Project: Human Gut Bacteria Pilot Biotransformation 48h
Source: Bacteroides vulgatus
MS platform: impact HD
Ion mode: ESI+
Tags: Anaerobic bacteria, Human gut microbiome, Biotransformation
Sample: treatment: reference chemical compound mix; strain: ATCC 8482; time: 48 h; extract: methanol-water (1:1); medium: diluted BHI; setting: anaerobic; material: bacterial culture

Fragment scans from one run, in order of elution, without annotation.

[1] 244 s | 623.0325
# High (50-100%)
540.006,623.032
# Mid (15-50%)
393.971,415.973,455.987,475.992,477.990,558.016
# Low (0-15%)
289.943,331.954,351.961,353.958,413.977,541.010

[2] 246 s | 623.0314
# High (50-100%)
540.007,623.032
# Mid (15-50%)
393.970,475.994,477.990,558.017
# Low (0-15%)
289.943,331.956,351.961,413.979,415.972,455.987,457.986,541.010

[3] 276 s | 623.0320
# High (50-100%)
540.006,623.033
# Mid (15-50%)
393.971,455.988,475.993,477.990,558.017
# Low (0-15%)
289.943,331.954,351.960,353.955,413.977,415.972,541.008

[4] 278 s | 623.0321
# High (50-100%)
540.006,623.032
# Mid (15-50%)
393.971,475.994,477.989,558.017
# Low (0-15%)
289.944,331.954,351.962,353.956,413.976,415.973,455.988,541.009

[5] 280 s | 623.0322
# High (50-100%)
540.006,623.032
# Mid (15-50%)
393.970,413.977,455.988,475.994,477.989,558.016
# Low (0-15%)
289.943,331.954,351.961,415.974,457.984,541.008

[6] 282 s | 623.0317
# High (50-100%)
540.006,623.033
# Mid (15-50%)
393.971,413.977,455.989,475.994,477.989,558.017
# Low (0-15%)
331.953,351.962,353.956,415.974,457.984,541.009

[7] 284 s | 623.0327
# High (50-100%)
540.006,623.031
# Mid (15-50%)
393.971,455.987,475.994,477.989,558.016
# Low (0-15%)
289.943,331.954,351.963,395.967,413.977,415.973,541.009

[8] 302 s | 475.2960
# High (50-100%)
251.047,307.112,363.172
# Mid (15-50%)
308.117,364.180
# Low (0-15%)
107.968,419.233

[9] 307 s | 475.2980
# High (50-100%)
251.047,307.111,363.171
# Mid (15-50%)
308.114
# Low (0-15%)
107.965,252.049,253.051,269.058,309.106,364.181,419.230,473.309

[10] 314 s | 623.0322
# High (50-100%)
540.006,623.033
# Mid (15-50%)
393.972,415.974,455.988,475.995,477.989,558.017
# Low (0-15%)
331.953,351.960,353.956,413.978,457.985,541.010

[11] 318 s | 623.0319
# High (50-100%)
540.006,623.032
# Mid (15-50%)
393.971,455.988,475.994,477.990,558.017
# Low (0-15%)
289.945,331.956,351.961,413.977,415.971,457.982,541.008

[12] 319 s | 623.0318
# High (50-100%)
540.006,623.032
# Mid (15-50%)
393.972,455.989,475.994,477.990,558.016
# Low (0-15%)
289.945,331.954,351.959,353.955,413.977,415.973,541.008

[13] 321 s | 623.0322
# High (50-100%)
540.006,623.032
# Mid (15-50%)
393.972,455.988,475.993,477.990,558.017
# Low (0-15%)
331.955,351.962,353.957,413.978,415.974,457.985,541.008

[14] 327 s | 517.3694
# High (50-100%)
517.373
# Low (0-15%)
107.968,176.068

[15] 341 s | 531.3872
# High (50-100%)
531.389
# Mid (15-50%)
307.109,363.172
# Low (0-15%)
107.969,192.943,251.047,277.921,308.115,364.181,419.235,420.237

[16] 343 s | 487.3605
# High (50-100%)
487.362
# Mid (15-50%)
485.119
# Low (0-15%)
107.967,251.048,363.175

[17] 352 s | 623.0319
# High (50-100%)
540.007,623.033
# Mid (15-50%)
393.971,475.995,477.991,558.015
# Low (0-15%)
289.943,331.956,351.960,413.978,415.970,455.988,457.983,541.009

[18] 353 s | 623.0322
# High (50-100%)
540.007,623.033
# Mid (15-50%)
393.971,455.988,475.995,477.990,558.019
# Low (0-15%)
331.953,351.962,353.957,413.978,415.972,457.986,541.010

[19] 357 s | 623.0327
# High (50-100%)
540.007,623.032
# Mid (15-50%)
477.989,558.017
# Low (0-15%)
289.947,331.953,351.961,393.973,413.977,415.973,455.988,457.987,475.993,541.008

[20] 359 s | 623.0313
# High (50-100%)
540.006,623.032
# Mid (15-50%)
393.971,477.988,558.018
# Low (0-15%)
331.955,351.965,413.976,415.973,455.989,457.984,475.992,541.008,559.018

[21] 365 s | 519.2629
# High (50-100%)
519.262
# Low (0-15%)
107.969,122.094,176.067,247.125,363.169,517.332,517.379

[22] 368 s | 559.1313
# High (50-100%)
559.132
# Low (0-15%)
107.968,227.044,283.265,301.061,356.065,357.065,520.270

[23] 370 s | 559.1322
# High (50-100%)
559.131
# Low (0-15%)
107.969,123.041,176.066,223.064,224.068,225.062,287.011,299.065,300.065,301.212,356.059,357.069,519.264

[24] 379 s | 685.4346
# High (50-100%)
685.435
# Low (0-15%)
231.954,269.868,279.162,519.268,622.031

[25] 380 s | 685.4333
# High (50-100%)
685.435
# Mid (15-50%)
622.023
# Low (0-15%)
107.968,345.037,487.315,519.262

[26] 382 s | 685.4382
# High (50-100%)
685.437
# Low (0-15%)
184.891,363.168,519.260,622.025,623.033,683.443

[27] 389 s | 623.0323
# High (50-100%)
540.006,623.033
# Mid (15-50%)
475.991,477.989,558.016
# Low (0-15%)
289.945,331.954,351.962,393.971,413.977,415.973,455.988,457.983,541.010

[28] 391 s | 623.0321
# High (50-100%)
540.007,623.033
# Mid (15-50%)
393.972,477.990,558.017
# Low (0-15%)
331.956,351.960,353.958,413.976,415.974,455.987,457.981,475.993,541.009

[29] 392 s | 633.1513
# High (50-100%)
633.149
# Low (0-15%)
184.890,223.066,224.069,225.066,285.009,299.059,300.065,301.077,355.066,356.070,357.067,372.095,432.089

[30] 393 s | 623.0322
# High (50-100%)
540.006,623.033
# Mid (15-50%)
393.972,455.988,475.993,477.988,558.015
# Low (0-15%)
289.944,331.953,351.962,413.978,415.975,457.984,541.009

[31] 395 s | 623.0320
# High (50-100%)
540.006,623.031
# Mid (15-50%)
393.971,455.988,475.993,477.989,558.016
# Low (0-15%)
289.944,331.954,351.962,413.976,415.972,457.983,541.009

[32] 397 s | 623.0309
# High (50-100%)
540.008,623.033
# Mid (15-50%)
393.971,455.988,475.994,477.990,558.017
# Low (0-15%)
289.944,331.955,351.961,413.978,415.975,457.986,541.010

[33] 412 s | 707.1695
# High (50-100%)
707.168
# Low (0-15%)
223.068,284.814,287.011,299.064,301.060,302.829,355.068,356.077,357.071,359.031,371.109,430.089,663.441

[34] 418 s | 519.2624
# High (50-100%)
519.261
# Low (0-15%)
107.968,123.043,184.893,196.997,204.923,235.131,251.134,517.286,517.387

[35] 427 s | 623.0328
# High (50-100%)
540.005,623.033
# Mid (15-50%)
393.973,475.993,477.988,558.016
# Low (0-15%)
289.944,331.955,351.961,413.976,415.974,455.988,478.986,541.008

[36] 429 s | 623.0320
# High (50-100%)
540.006,623.033
# Mid (15-50%)
393.972,455.990,475.994,477.990,558.016
# Low (0-15%)
289.942,331.954,351.964,413.976,415.972,541.006,559.019

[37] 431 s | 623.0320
# High (50-100%)
540.006,623.033
# Mid (15-50%)
393.971,475.996,477.991,558.017
# Low (0-15%)
289.943,331.952,351.960,413.976,415.971,455.987,541.011

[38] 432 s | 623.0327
# High (50-100%)
540.007,623.031
# Mid (15-50%)
393.970,455.988,475.994,477.988,558.016
# Low (0-15%)
289.944,331.955,351.961,413.978,415.974,457.984,541.008

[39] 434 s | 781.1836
# High (50-100%)
781.188
# Mid (15-50%)
357.070,551.327,607.391
# Low (0-15%)
107.966,124.088,184.890,225.061,284.815,355.071,356.071,359.032,360.032,495.262

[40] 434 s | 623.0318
# High (50-100%)
540.005,623.034
# Mid (15-50%)
393.971,455.987,475.993,477.989,558.022
# Low (0-15%)
329.957,331.959,351.962,413.977,415.975,457.984,541.005

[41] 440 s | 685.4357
# High (50-100%)
685.436
# Low (0-15%)
683.428

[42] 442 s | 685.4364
# High (50-100%)
685.436
# Low (0-15%)
184.892

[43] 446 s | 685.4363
# High (50-100%)
685.436
# Low (0-15%)
184.890

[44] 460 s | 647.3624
# High (50-100%)
647.363
# Low (0-15%)
104.992,107.969,140.068,184.893,196.994,559.521,563.313,578.517,587.547,608.419,645.391,645.492,645.562

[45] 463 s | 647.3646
# High (50-100%)
647.364
# Low (0-15%)
104.994,107.967,132.988,162.049,176.067,184.892,185.887,251.132,608.423,609.423,645.446,645.506

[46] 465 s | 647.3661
# High (50-100%)
647.364
# Mid (15-50%)
608.424
# Low (0-15%)
107.968,137.059,176.065,184.890,196.993,209.081,235.133,255.937,559.518,592.522,609.422,645.272

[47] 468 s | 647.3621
# High (50-100%)
647.363
# Mid (15-50%)
608.420
# Low (0-15%)
107.968,123.040,137.060,176.065,184.890,196.995,197.080,237.115,609.442,645.328,645.502,645.570

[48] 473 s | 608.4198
# High (50-100%)
608.420
# Low (0-15%)
132.989,162.911,176.067,181.083,193.086,237.123,305.205

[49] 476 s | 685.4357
# High (50-100%)
685.436

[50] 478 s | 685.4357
# High (50-100%)
685.435

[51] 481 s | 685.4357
# High (50-100%)
685.435

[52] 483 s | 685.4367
# High (50-100%)
685.436

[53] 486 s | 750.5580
# High (50-100%)
88.113
# Mid (15-50%)
86.097,685.437
# Low (0-15%)
123.043,137.060,196.994,311.145,337.104,495.270,551.338,607.392,663.453,686.431,748.531

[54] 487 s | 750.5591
# High (50-100%)
88.113
# Mid (15-50%)
86.097,685.436
# Low (0-15%)
89.116,107.967,123.043,176.072,495.270,551.330,607.399,608.401,663.452,664.463,686.442

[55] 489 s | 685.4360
# High (50-100%)
685.436

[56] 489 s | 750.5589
# High (50-100%)
88.113,685.435
# Mid (15-50%)
86.098,607.392
# Low (0-15%)
83.063,89.116,176.065,271.115,495.264,496.265,551.324,552.345,663.464,686.437

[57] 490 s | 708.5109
# High (50-100%)
551.330,607.390,663.456
# Mid (15-50%)
495.270,496.271,552.333,608.394,664.461
# Low (0-15%)
107.967,137.058,439.213,609.397,665.466,708.518

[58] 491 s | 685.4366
# High (50-100%)
685.437

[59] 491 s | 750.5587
# High (50-100%)
88.113
# Mid (15-50%)
86.098,607.398,685.436,686.438
# Low (0-15%)
89.116,176.066,495.271,551.323,552.337,608.395,663.458,664.456,687.446

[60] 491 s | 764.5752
# High (50-100%)
102.129,685.437
# Mid (15-50%)
686.439
# Low (0-15%)
100.113,101.070,103.132,176.068,551.334,607.394,663.449,687.444

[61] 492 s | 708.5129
# High (50-100%)
495.264,551.328,607.392,608.397,663.453
# Mid (15-50%)
496.272,552.330,609.399,664.463
# Low (0-15%)
176.065,195.099,237.110,439.199,665.459

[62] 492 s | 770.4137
# High (50-100%)
685.436,686.439
# Low (0-15%)
110.060,176.068,687.445

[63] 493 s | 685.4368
# High (50-100%)
685.437

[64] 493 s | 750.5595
# High (50-100%)
88.113
# Mid (15-50%)
86.097,607.388,685.436
# Low (0-15%)
84.081,89.116,90.094,495.267,551.329,608.393,663.451,664.456,686.444,687.444

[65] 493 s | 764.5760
# High (50-100%)
685.438
# Mid (15-50%)
102.129,686.441
# Low (0-15%)
101.071,103.131,551.332,687.448

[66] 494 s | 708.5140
# High (50-100%)
495.266,551.329,607.393,663.454
# Mid (15-50%)
496.270,552.335,608.396,664.460
# Low (0-15%)
439.209,440.208,497.273,553.326,609.398,665.457

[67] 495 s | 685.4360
# High (50-100%)
685.436

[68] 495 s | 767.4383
# High (50-100%)
685.436
# Mid (15-50%)
102.128,686.437
# Low (0-15%)
103.132,687.440

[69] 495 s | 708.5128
# High (50-100%)
495.266,551.329,607.393,663.456
# Mid (15-50%)
496.270,552.331,608.396,664.455
# Low (0-15%)
137.060,439.202,553.343,609.397,665.457,708.512

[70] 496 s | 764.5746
# High (50-100%)
102.128,685.436
# Mid (15-50%)
686.439
# Low (0-15%)
100.113,101.072,103.133,687.439

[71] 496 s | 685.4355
# High (50-100%)
685.435

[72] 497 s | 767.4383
# High (50-100%)
685.435
# Mid (15-50%)
102.128,686.439
# Low (0-15%)
103.132,687.442

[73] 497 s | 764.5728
# High (50-100%)
685.437
# Mid (15-50%)
102.129,686.440
# Low (0-15%)
100.112,101.070,103.130,495.268,607.398,687.440,703.446

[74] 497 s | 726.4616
# High (50-100%)
685.435
# Mid (15-50%)
686.439
# Low (0-15%)
687.442

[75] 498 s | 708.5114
# High (50-100%)
495.266,551.327,607.390,663.450
# Mid (15-50%)
439.206,496.273,552.333,608.395,664.456
# Low (0-15%)
176.069,497.277,553.332,609.394,705.417

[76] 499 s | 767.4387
# High (50-100%)
685.437
# Mid (15-50%)
102.129,686.438
# Low (0-15%)
103.132,687.441

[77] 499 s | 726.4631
# High (50-100%)
685.436
# Mid (15-50%)
686.439
# Low (0-15%)
687.443

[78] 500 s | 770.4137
# High (50-100%)
685.436
# Mid (15-50%)
686.440
# Low (0-15%)
687.443

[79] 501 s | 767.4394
# High (50-100%)
685.436
# Mid (15-50%)
102.128,686.440
# Low (0-15%)
687.441

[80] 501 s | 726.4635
# High (50-100%)
685.437
# Mid (15-50%)
686.440
# Low (0-15%)
687.444

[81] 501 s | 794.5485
# High (50-100%)
551.330,607.393,663.456
# Mid (15-50%)
132.104,132.139,495.268,496.274,552.334,608.394,664.458
# Low (0-15%)
132.988,609.401,665.464,685.435

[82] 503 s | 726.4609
# High (50-100%)
685.436
# Mid (15-50%)
686.439
# Low (0-15%)
687.443

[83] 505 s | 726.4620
# High (50-100%)
685.435
# Mid (15-50%)
686.438
# Low (0-15%)
687.443

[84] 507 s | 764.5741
# High (50-100%)
685.435
# Mid (15-50%)
102.129,686.441
# Low (0-15%)
100.111,101.072,103.132,663.454,687.444

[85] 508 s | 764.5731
# High (50-100%)
685.436
# Mid (15-50%)
102.129,686.437
# Low (0-15%)
100.113,101.073,103.132,607.387,687.449

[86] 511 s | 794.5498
# High (50-100%)
495.268,551.329,607.390,608.398,663.453
# Mid (15-50%)
132.102,132.138,496.271,552.330,609.393,664.462
# Low (0-15%)
86.098,553.336,665.459

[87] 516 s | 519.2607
# High (50-100%)
519.263
# Low (0-15%)
123.042,137.059,176.067,237.110,254.123,445.321,517.261,517.379

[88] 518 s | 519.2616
# High (50-100%)
519.261
# Low (0-15%)
123.042,162.052,176.068,197.074,203.025,281.072,293.133,349.208,403.197,517.251,517.389

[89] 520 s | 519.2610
# High (50-100%)
519.261
# Low (0-15%)
71.983,104.996,123.043,151.097,176.067,197.076,205.079,211.093,237.111,249.115,251.132,517.262,517.376

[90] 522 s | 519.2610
# High (50-100%)
519.260
# Low (0-15%)
123.041,176.069,221.117,317.178,347.259,459.348,516.442,517.378

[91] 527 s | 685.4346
# High (50-100%)
685.435
